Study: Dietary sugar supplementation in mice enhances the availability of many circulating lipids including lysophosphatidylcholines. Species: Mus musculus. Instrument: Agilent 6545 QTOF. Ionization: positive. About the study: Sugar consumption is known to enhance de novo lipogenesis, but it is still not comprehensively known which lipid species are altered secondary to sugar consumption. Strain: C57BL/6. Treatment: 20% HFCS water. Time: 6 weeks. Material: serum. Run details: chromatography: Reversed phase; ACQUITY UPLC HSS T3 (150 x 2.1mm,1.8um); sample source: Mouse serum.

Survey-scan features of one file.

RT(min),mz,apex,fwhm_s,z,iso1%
17.59,338.3,4.2e2,15,-,-
17.59,1200.4,3.7e2,5,-,-
17.60,844.7,8.4e2,18,1,62
17.60,631.6,5.2e2,6,-,-
17.60,280.3,3.6e2,3,-,-
17.61,821.1,1.3e3,8,-,-
17.61,492.4,9.5e2,6,1,51
17.61,733.6,6.0e2,7,1,64
17.61,1188.4,5.0e2,10,-,-
17.61,1569.2,4.6e2,9,-,-
17.61,1189.9,3.4e2,8,-,-
17.62,1214.4,1.0e3,9,1,38
17.63,1213.9,1.3e3,8,-,-
17.63,750.6,1.9e3,6,1,53
17.63,1188.9,6.5e2,11,-,-
17.63,1537.2,5.8e2,2,1,73
17.63,1189.4,4.8e2,13,-,-
17.64,908.6,3.8e2,15,-,-
17.65,1203.4,9.4e2,7,-,-
17.65,710.6,9.2e2,6,1,65
17.65,1599.2,6.8e2,8,-,-
17.65,1607.2,5.7e2,7,-,-
17.65,1583.7,5.7e2,6,-,-
17.65,806.1,4.6e2,7,-,-
17.66,798.6,1.8e3,8,-,-
17.66,1547.2,1.4e3,8,-,-
17.66,1190.4,7.2e2,5,1,116
17.66,751.5,6.5e2,6,-,-
17.66,718.5,4.8e2,6,-,-
17.66,1191.9,4.4e2,5,-,-
17.67,1594.7,1.5e3,5,1,97
17.67,984.5,1.2e3,13,1,57
17.67,810.1,1.1e3,15,-,-
17.67,1214.9,6.8e2,10,-,-
17.67,1235.4,5.9e2,6,-,-
17.67,1244.4,5.7e2,11,-,-
17.67,548.5,5.4e2,4,-,-
17.67,1568.2,4.1e2,11,-,-
17.67,1582.2,3.8e2,3,1,104
17.67,1566.2,3.8e2,2,-,-
17.67,805.6,3.8e2,9,-,-
17.67,1581.7,3.7e2,4,-,-
17.67,1243.9,3.6e2,8,-,-
17.68,1536.2,9.0e2,7,-,-
17.68,1235.9,7.5e2,7,1,43
17.68,1606.7,4.9e2,7,1,80
17.68,785.1,4.4e2,6,-,-
17.68,1584.7,4.0e2,3,-,-
17.68,572.4,4.0e2,3,-,-
17.68,1190.9,1.0e3,7,-,-
17.68,815.6,3.8e2,8,-,-
17.68,1624.2,3.4e2,5,-,-
17.68,1637.2,3.4e2,5,-,-
17.69,1236.4,5.3e2,8,-,-
17.69,1244.9,4.2e2,8,-,-
17.69,1637.7,3.7e2,4,-,-
17.69,568.4,3.7e2,3,-,-
17.69,1230.4,3.3e2,4,1,110
17.71,799.6,4.1e2,6,-,-
17.73,1230.9,3.3e2,7,1,86
17.74,877.6,2.1e3,17,-,-
17.74,792.7,3.4e2,3,-,-
17.75,538.5,1.7e3,6,-,-
17.75,818.6,1.5e3,9,1,53
17.75,520.5,1.1e3,6,1,42
17.75,848.6,8.9e2,6,1,50
17.75,1007.5,3.8e2,14,-,-
17.77,625.6,8.9e2,7,1,40
17.77,774.6,8.6e2,4,1,42
17.77,820.6,7.6e2,5,-,-
17.77,840.6,3.5e2,9,-,-
17.77,1346.1,3.4e2,3,-,-
17.77,878.6,7.0e2,17,-,-
17.77,539.5,5.9e2,5,-,-
17.77,484.4,3.7e2,17,-,-
17.78,944.6,6.1e2,15,1,54
17.78,1006.5,6.0e2,19,-,-
17.78,776.6,5.1e2,4,-,-
17.79,560.5,1.5e3,5,1,34
17.80,790.5,1.6e3,6,1,54
17.80,866.5,1.4e3,12,-,-
17.81,796.6,8.2e2,9,-,-
17.81,895.6,6.1e2,21,-,-
17.81,159.0,3.3e2,7,-,-
17.82,795.6,7.6e2,10,-,-
17.83,752.6,9.3e2,6,1,55
17.83,820.6,8.6e2,3,-,-
17.83,776.6,7.6e2,3,-,-
17.83,528.4,3.7e2,19,-,-
17.84,867.5,1.2e3,11,1,76
17.84,900.6,4.9e2,13,-,-
17.84,917.6,4.3e2,12,-,-
17.85,796.1,6.9e2,14,-,-
17.85,857.6,4.8e2,15,-,-
17.85,780.6,3.6e2,10,-,-
17.87,643.3,4.8e2,3,-,-
17.87,335.2,4.0e2,3,-,-
17.87,220.9,4.6e2,4,-,-
17.88,608.5,8.3e2,5,1,37
17.88,718.6,6.0e2,9,1,51
